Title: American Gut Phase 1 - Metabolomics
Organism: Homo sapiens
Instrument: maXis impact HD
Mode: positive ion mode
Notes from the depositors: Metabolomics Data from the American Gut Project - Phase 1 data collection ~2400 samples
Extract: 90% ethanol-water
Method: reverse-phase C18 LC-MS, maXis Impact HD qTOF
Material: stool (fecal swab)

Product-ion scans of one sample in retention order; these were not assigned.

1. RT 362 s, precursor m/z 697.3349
153.0223; 183
171.1092; 217
187.1492; 240
221.0899; 154
254.1437; 166
343.7787; 206
399.2501; 171
457.2550; 171
479.2556; 160
517.2790; 679
533.3432; 166
542.3120; 160
549.3096; 177
577.2930; 223
578.3137; 240
636.3464; 194
637.2813; 166
637.3291; 713
638.3205; 188
679.0656; 171
695.2317; 240
695.3577; 999

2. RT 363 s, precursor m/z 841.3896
133.0833; 95
146.1110; 75
171.1207; 108
179.0004; 73
183.1194; 75
278.1775; 84
279.2176; 133
293.2276; 73
361.2139; 75
439.2344; 95
479.2689; 84
481.2601; 82
499.2442; 82
508.3731; 84
565.0018; 75
716.4005; 75
721.3627; 126
722.3634; 82
779.3962; 172
781.3563; 122
839.4159; 471
841.3829; 999

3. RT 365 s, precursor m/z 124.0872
82.0556; 43
90.9474; 36
124.0882; 999

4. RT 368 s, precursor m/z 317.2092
131.0856; 82
145.0645; 120
209.0087; 76
246.9586; 82
254.2504; 144
255.2310; 79
264.2691; 93
270.2907; 96
271.0351; 96
281.2383; 58
299.2514; 55
317.2092; 999

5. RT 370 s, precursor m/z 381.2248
91.0565; 39
92.0555; 57
97.9890; 67
119.0871; 64
141.0274; 54
185.0295; 81
194.9692; 91
195.0412; 62
221.1818; 74
227.0556; 69
240.9870; 42
241.0878; 67
261.1870; 52
309.1194; 64
321.2061; 123
341.1398; 54
341.2122; 180
357.2323; 52
359.2299; 163
379.2763; 72
381.2270; 999

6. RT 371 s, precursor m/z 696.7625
85.1030; 187
87.0452; 229
89.0599; 519
133.0854; 492
144.0750; 176
166.0942; 202
177.1129; 491
188.1050; 117
247.2074; 122
265.1685; 143
291.2360; 131
311.2003; 107
457.2622; 118
495.2523; 163
577.3094; 170
637.3173; 391
638.3118; 107
689.4427; 112
691.0800; 141
694.7733; 551
695.1098; 268
696.7588; 999

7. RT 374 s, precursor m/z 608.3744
85.1005; 202
87.0449; 285
89.0607; 889
121.0639; 212
133.0856; 957
144.0785; 395
166.0911; 328
177.1133; 590
188.1055; 208
199.1264; 200
221.1378; 352
232.1301; 274
247.2053; 342
291.2319; 402
311.2021; 213
407.2005; 220
451.2348; 205
495.2571; 241
602.6991; 212
603.0355; 220
606.7168; 458
608.3711; 999

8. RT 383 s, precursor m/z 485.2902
85.1012; 133
89.0608; 222
121.0633; 90
127.0399; 60
127.1462; 87
132.0725; 43
133.0852; 117
155.1014; 50
165.0876; 63
166.0856; 44
168.1114; 49
221.1412; 50
276.1511; 59
291.2272; 66
311.2002; 51
331.1705; 44
353.1327; 46
411.2292; 73
474.3042; 104
482.7704; 48
483.3204; 49
485.2910; 999

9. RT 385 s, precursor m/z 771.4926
133.0848; 22
135.0792; 10
144.0730; 10
147.0829; 13
171.0690; 11
183.9545; 10
186.0852; 10
248.2074; 12
291.2355; 19
441.2682; 16
479.2498; 11
507.2699; 10
523.2781; 15
614.4008; 10
685.3755; 13
750.5033; 10
767.5295; 13
768.4396; 14
768.5640; 24
768.9779; 27
769.4733; 11
771.4873; 999

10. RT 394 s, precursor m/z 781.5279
89.0604; 9
133.0852; 12
177.1125; 8
184.0735; 16
777.5755; 49
778.5774; 30
779.5854; 7
781.5286; 999

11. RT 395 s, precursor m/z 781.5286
90.0637; 12
99.1188; 5
133.0842; 12
177.1135; 10
178.1197; 5
184.0753; 36
257.2508; 6
325.2670; 7
512.3409; 6
531.4926; 5
603.3270; 7
623.0554; 6
661.3531; 5
761.5670; 5
777.5774; 72
778.4875; 11
778.5803; 30
779.1038; 5
779.4091; 7
779.4939; 7
781.5284; 999

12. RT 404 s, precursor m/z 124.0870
84.0432; 41
124.0876; 999

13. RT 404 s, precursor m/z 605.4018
89.0613; 771
133.0874; 622
177.1115; 999
199.1328; 272
285.2974; 351
287.1862; 315
290.2033; 359
325.2750; 473
333.1905; 289
347.9425; 359
389.2613; 412
435.1348; 377
463.3009; 342
505.2936; 280
505.8035; 298
593.8588; 280
593.9015; 280
596.9121; 280
600.8646; 368
602.6165; 719
602.9298; 394
603.3837; 324

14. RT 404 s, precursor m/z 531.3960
89.0577; 605
105.0714; 579
117.0563; 947
131.0706; 579
149.1322; 579
175.1479; 631
193.1106; 841
218.9565; 657
229.1271; 999
231.2172; 605
245.1337; 579
256.2622; 789
291.2275; 579
293.2421; 684
325.2766; 815
333.1582; 631
335.2642; 579
358.9211; 762
409.7990; 762
418.2578; 579
445.2100; 894
512.4388; 710

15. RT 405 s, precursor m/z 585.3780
85.1046; 52
89.0608; 138
133.0852; 208
155.0999; 82
177.1122; 257
210.1185; 73
221.1390; 102
254.1474; 55
301.7158; 56
331.2625; 61
463.2491; 61
475.9933; 59
558.0109; 57
574.3874; 143
574.8745; 141
575.8860; 61
580.7366; 57
582.3315; 257
582.8923; 64
583.3525; 102
583.3953; 310
585.3775; 999

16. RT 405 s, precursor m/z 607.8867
107.0891; 488
111.0420; 248
117.0889; 472
131.0790; 272
149.1124; 272
171.1023; 272
186.1246; 376
188.1045; 248
221.1359; 472
231.2193; 264
234.1485; 264
243.1525; 488
321.2464; 408
325.2710; 448
333.1795; 288
471.3040; 272
549.3163; 272
596.3840; 376
596.8970; 256
604.3616; 647
604.9075; 999
605.4260; 711

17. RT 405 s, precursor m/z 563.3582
86.1036; 50
89.0579; 166
123.1189; 59
127.1148; 56
133.0871; 187
137.1342; 48
144.0782; 62
166.0904; 93
177.0798; 48
177.1183; 120
177.1570; 50
221.1396; 109
315.2938; 102
378.2076; 53
505.3357; 53
552.3723; 110
560.0178; 67
560.3303; 51
560.6745; 59
560.8911; 114
561.3951; 179
563.3594; 999

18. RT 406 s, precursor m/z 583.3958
87.0459; 93
119.0948; 63
133.0867; 193
165.0907; 70
177.1116; 68
178.1719; 75
199.1215; 73
221.1376; 66
255.2330; 63
323.2347; 61
333.1971; 213
342.2041; 60
406.2079; 60
461.2871; 133
521.3103; 344
522.3171; 68
572.4038; 60
574.3873; 83
574.8798; 146
581.3265; 999
581.4084; 66
583.3952; 80

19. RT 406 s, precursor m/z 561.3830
97.1020; 230
102.0678; 161
133.0838; 452
166.0898; 608
177.1128; 999
178.1244; 226
188.1022; 187
221.1366; 426
232.1328; 282
254.1389; 221
276.1613; 208
316.2984; 178
345.2451; 165
419.2579; 187
439.2672; 287
439.3041; 291
549.8452; 161
552.3717; 404
552.8744; 378
559.5586; 161
559.6270; 187
561.3825; 677

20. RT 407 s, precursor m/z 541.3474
89.0612; 98
111.1236; 25
133.0885; 139
144.0813; 36
163.1531; 25
166.0896; 62
175.1355; 28
177.1117; 68
188.1060; 68
210.1190; 28
221.1401; 56
377.2224; 24
439.2546; 28
439.7543; 39
507.6622; 30
523.2725; 31
530.3616; 104
530.8559; 37
531.3523; 46
538.8660; 53
539.3667; 95
541.3460; 999

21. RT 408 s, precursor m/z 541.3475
85.1034; 83
89.0601; 177
131.0744; 81
133.0869; 181
144.0751; 164
166.0925; 109
177.1129; 95
188.1077; 55
210.1222; 64
227.2252; 49
247.1458; 52
301.2049; 51
315.3070; 46
333.1884; 44
415.2732; 46
439.2607; 45
530.3567; 116
530.8587; 131
538.5338; 50
538.8684; 74
539.3665; 142
541.3497; 999

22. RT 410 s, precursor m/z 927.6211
89.0585; 23
133.0678; 15
133.0872; 31
157.1036; 24
177.1153; 21
376.1882; 16
563.3992; 16
566.3572; 15
625.3679; 32
626.3907; 15
743.4579; 19
746.4372; 24
805.4442; 15
865.4539; 34
867.4509; 19
879.1424; 15
923.5068; 38
923.6475; 28
924.6802; 45
925.4801; 196
925.6749; 17
927.6226; 999

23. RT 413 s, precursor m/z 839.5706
117.0893; 12
133.0875; 24
184.0745; 23
189.1641; 16
441.2708; 10
537.3568; 15
539.3289; 16
657.3602; 15
719.4053; 23
734.9495; 13
779.4299; 15
779.5117; 11
780.4167; 11
835.5326; 12
835.6185; 65
836.5071; 14
836.6255; 25
836.9103; 11
837.4725; 54
837.6479; 16
837.9294; 12
839.5715; 999

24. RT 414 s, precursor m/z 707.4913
184.0749; 8
686.5238; 5
703.5467; 9
704.5399; 16
705.4460; 7
707.4921; 999

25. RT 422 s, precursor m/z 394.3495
85.0835; 64
89.0595; 49
90.0606; 57
111.0635; 47
151.1528; 54
183.2115; 94
195.1255; 217
271.2672; 49
281.1749; 44
281.9883; 67
354.2589; 52
367.2665; 79
377.2571; 64
377.3263; 999
378.3359; 62
379.3241; 42
394.3536; 49

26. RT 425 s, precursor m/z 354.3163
77.0014; 150
86.0596; 135
89.0434; 135
95.0145; 116
113.0753; 101
125.1339; 159
127.0924; 140
141.1092; 97
145.0911; 97
147.0860; 333
151.9945; 159
285.2614; 164
295.1194; 106
296.2880; 101
313.2888; 232
314.3036; 145
331.3059; 999
332.3031; 164
338.3387; 121
347.9349; 145
349.3096; 135
354.3215; 169

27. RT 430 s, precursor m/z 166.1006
107.0646; 101
124.0860; 999
126.0692; 101
142.9665; 63
148.0888; 58
148.1161; 46
149.0204; 69
150.0598; 81
166.0968; 579

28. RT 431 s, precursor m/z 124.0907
84.0581; 24
107.0604; 25
122.0716; 24
124.0873; 999

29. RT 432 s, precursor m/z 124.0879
83.0611; 19
105.0598; 25
124.0882; 999

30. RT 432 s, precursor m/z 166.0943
108.0703; 121
120.0795; 83
124.0890; 999
125.0729; 170
135.0455; 98
149.0928; 106
150.0963; 72
